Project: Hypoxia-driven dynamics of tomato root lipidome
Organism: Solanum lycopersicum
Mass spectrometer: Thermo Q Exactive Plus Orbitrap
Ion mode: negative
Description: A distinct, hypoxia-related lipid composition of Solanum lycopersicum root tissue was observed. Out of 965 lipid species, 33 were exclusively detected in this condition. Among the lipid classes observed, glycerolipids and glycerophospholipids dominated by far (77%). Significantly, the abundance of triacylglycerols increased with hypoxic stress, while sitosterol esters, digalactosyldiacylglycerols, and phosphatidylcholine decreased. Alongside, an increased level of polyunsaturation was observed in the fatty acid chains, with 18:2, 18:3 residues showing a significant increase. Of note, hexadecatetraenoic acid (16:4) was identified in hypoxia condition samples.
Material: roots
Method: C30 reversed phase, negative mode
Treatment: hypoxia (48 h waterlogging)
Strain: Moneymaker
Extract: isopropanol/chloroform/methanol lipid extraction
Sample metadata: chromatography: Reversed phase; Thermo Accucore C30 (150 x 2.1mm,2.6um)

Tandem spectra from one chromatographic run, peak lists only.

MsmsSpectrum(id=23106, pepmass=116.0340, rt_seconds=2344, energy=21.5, mz=[99.924], int=[999])

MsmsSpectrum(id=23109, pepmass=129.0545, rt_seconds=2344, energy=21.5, mz=[57.985,84.937,84.984,85.028,99.925,129.055], int=[169,240,271,473,999,274])

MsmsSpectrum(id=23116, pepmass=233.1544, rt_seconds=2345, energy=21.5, mz=[68.990,70.032,70.036,83.049,136.148,156.992,159.066,176.941,188.942,209.242,233.154], int=[9,17,72,15,9,9,11,12,45,9,999])

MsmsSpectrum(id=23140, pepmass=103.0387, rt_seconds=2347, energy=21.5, mz=[57.033,89.924,99.924,100.924,103.039], int=[999,183,308,998,552])

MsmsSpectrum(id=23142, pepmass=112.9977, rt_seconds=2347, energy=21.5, mz=[68.994,69.629], int=[999,31])

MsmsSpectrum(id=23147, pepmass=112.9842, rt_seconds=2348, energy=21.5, mz=[68.994,70.923,112.984], int=[999,16,97])

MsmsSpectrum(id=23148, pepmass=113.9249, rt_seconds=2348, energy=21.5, mz=[51.012,68.994,69.998,97.930,113.925], int=[6,69,73,126,999])

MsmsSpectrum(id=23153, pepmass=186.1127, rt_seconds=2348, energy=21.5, mz=[125.096,142.897,153.819,155.992,158.892,182.809,186.113], int=[588,117,26,24,182,26,999])

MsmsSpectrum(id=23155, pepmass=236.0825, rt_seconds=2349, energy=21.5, mz=[91.930,103.919,145.929,174.009,176.024,178.040,236.082], int=[302,297,172,304,816,999,265])

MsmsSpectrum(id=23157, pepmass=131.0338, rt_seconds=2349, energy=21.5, mz=[68.096,85.064,87.044,98.938,99.924,110.068,113.925,131.034], int=[28,41,176,41,251,30,999,112])

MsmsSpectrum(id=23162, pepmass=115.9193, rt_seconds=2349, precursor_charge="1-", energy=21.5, mz=[70.588,99.924,115.919], int=[19,107,999])

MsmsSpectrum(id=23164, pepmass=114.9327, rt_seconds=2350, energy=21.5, mz=[68.994,97.930,99.924,114.933], int=[34,95,691,999])
